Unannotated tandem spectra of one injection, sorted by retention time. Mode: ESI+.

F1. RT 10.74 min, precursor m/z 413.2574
1) 226.944 , 100
2) 345.067 , 94
3) 345.075 , 88
4) 278.893 , 67
5) 225.053 , 61
6) 216.917 , 57
7) 275.900 , 49
8) 220.930 , 47
9) 404.286 , 43
10) 232.894 , 40
11) 286.927 , 40
12) 411.226 , 40
13) 209.130 , 38
14) 210.972 , 36
15) 274.998 , 35
16) 291.182 , 35
17) 301.134 , 34
18) 398.129 , 34
19) 238.092 , 33
20) 278.924 , 33
21) 296.970 , 33
22) 213.015 , 31

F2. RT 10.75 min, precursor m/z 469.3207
1) 245.120 , 100
2) 283.174 , 77
3) 283.186 , 47
4) 200.956 , 43
5) 226.950 , 36
6) 403.042 , 30
7) 284.173 , 28
8) 225.050 , 27
9) 294.912 , 27
10) 330.909 , 26
11) 336.924 , 26
12) 195.121 , 24
13) 262.916 , 23
14) 332.948 , 22
15) 368.850 , 22
16) 285.023 , 21
17) 305.927 , 21
18) 363.270 , 21
19) 285.968 , 20
20) 198.967 , 20
21) 262.988 , 20
22) 452.369 , 20

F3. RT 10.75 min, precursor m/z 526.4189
1) 327.203 , 100
2) 226.952 , 95
3) 523.604 , 28
4) 463.859 , 21
5) 526.425 , 21
6) 237.217 , 21
7) 225.051 , 19
8) 194.933 , 19
9) 467.879 , 19
10) 468.818 , 17
11) 270.952 , 16
12) 288.915 , 15
13) 509.722 , 14
14) 369.978 , 13
15) 217.855 , 13
16) 327.267 , 13
17) 508.945 , 13
18) 255.070 , 12
19) 291.033 , 12
20) 462.357 , 12
21) 275.888 , 11
22) 306.929 , 11

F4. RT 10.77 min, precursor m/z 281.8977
1) 280.094 , 100
2) 203.072 , 59
3) 250.174 , 42
4) 279.092 , 41
5) 280.132 , 26
6) 280.124 , 25
7) 280.264 , 18
8) 207.094 , 13
9) 238.040 , 12
10) 265.175 , 11
11) 201.096 , 11
12) 262.103 , 11
13) 237.101 , 10
14) 221.184 , 10
15) 280.224 , 10
16) 196.923 , 10
17) 208.880 , 9
18) 225.049 , 9
19) 265.207 , 9
20) 214.930 , 9
21) 262.842 , 9
22) 202.071 , 8

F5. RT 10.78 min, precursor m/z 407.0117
1) 200.951 , 100
2) 200.961 , 85
3) 195.125 , 80
4) 272.945 , 50
5) 195.117 , 44
6) 225.050 , 41
7) 315.960 , 35
8) 313.266 , 32
9) 339.051 , 30
10) 271.996 , 30
11) 244.968 , 29
12) 362.920 , 29
13) 232.915 , 28
14) 330.045 , 28
15) 225.927 , 27
16) 318.290 , 27
17) 363.930 , 26
18) 370.389 , 26
19) 295.876 , 25
20) 201.969 , 24
21) 226.952 , 24
22) 262.137 , 24

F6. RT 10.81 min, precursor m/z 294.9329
1) 226.951 , 100
2) 225.053 , 77
3) 293.112 , 33
4) 226.972 , 13
5) 203.106 , 12
6) 239.239 , 12
7) 241.142 , 11
8) 262.108 , 11
9) 279.922 , 11
10) 230.985 , 11
11) 255.878 , 11
12) 278.099 , 10
13) 211.962 , 10
14) 235.870 , 10
15) 244.898 , 10
16) 280.178 , 10
17) 209.177 , 9
18) 203.074 , 9
19) 217.157 , 9
20) 252.091 , 9
21) 278.188 , 9
22) 226.871 , 8

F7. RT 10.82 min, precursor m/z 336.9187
1) 245.113 , 100
2) 225.053 , 75
3) 245.125 , 75
4) 226.896 , 46
5) 322.906 , 33
6) 321.318 , 31
7) 288.193 , 28
8) 218.877 , 27
9) 231.932 , 26
10) 306.202 , 26
11) 305.038 , 25
12) 242.149 , 24
13) 271.875 , 24
14) 295.926 , 24
15) 225.915 , 24
16) 301.161 , 24
17) 260.900 , 23
18) 334.319 , 23
19) 237.052 , 22
20) 253.881 , 20
21) 283.213 , 20
22) 311.081 , 20

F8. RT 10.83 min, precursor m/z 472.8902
1) 200.954 , 100
2) 226.953 , 60
3) 294.917 , 38
4) 336.926 , 36
5) 208.879 , 16
6) 270.974 , 14
7) 379.028 , 13
8) 308.932 , 12
9) 344.892 , 12
10) 225.052 , 12
11) 361.027 , 11
12) 232.871 , 10
13) 249.892 , 10
14) 289.940 , 10
15) 210.179 , 9
16) 268.905 , 9
17) 205.118 , 8
18) 242.158 , 8
19) 270.904 , 8
20) 308.903 , 8
21) 346.890 , 8
22) 399.367 , 8

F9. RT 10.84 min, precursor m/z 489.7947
1) 226.949 , 100
2) 225.051 , 42
3) 216.922 , 37
4) 200.961 , 27
5) 288.925 , 22
6) 352.898 , 22
7) 422.882 , 20
8) 200.949 , 18
9) 355.021 , 16
10) 272.989 , 14
11) 403.078 , 14
12) 284.959 , 14
13) 395.001 , 14
14) 456.229 , 14
15) 199.129 , 13
16) 223.128 , 13
17) 274.983 , 13
18) 354.890 , 13
19) 363.005 , 13
20) 447.981 , 13
21) 198.957 , 12
22) 229.906 , 12

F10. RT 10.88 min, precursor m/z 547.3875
1) 305.141 , 100
2) 226.951 , 23
3) 323.151 , 21
4) 489.810 , 19
5) 306.143 , 16
6) 488.816 , 7
7) 471.799 , 7
8) 451.360 , 7
9) 233.173 , 6
10) 318.793 , 6
11) 300.911 , 5
12) 485.854 , 5
13) 198.954 , 5
14) 298.347 , 5
15) 324.142 , 5
16) 206.897 , 5
17) 270.950 , 5
18) 342.861 , 5
19) 308.809 , 5
20) 432.936 , 5
21) 262.921 , 4
22) 328.877 , 4

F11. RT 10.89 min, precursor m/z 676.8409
1) 226.952 , 100
2) 404.917 , 34
3) 225.056 , 22
4) 663.463 , 19
5) 200.951 , 19
6) 404.943 , 19
7) 472.907 , 18
8) 495.263 , 17
9) 216.914 , 15
10) 329.264 , 13
11) 412.965 , 12
12) 295.227 , 11
13) 407.026 , 11
14) 198.957 , 11
15) 370.877 , 11
16) 585.862 , 10
17) 540.775 , 10
18) 378.863 , 10
19) 495.297 , 10
20) 336.923 , 9
21) 201.957 , 9
22) 277.213 , 9

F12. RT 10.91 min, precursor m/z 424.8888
1) 245.119 , 100
2) 220.935 , 24
3) 288.916 , 24
4) 239.147 , 21
5) 246.121 , 20
6) 226.954 , 11
7) 203.075 , 11
8) 263.130 , 10
9) 283.171 , 8
10) 245.155 , 7
11) 204.964 , 6
12) 357.143 , 5
13) 241.171 , 5
14) 239.160 , 4
15) 375.233 , 4
16) 242.926 , 4
17) 246.143 , 4
18) 246.160 , 4
19) 247.143 , 4
20) 287.131 , 4
21) 220.854 , 4
22) 225.051 , 4
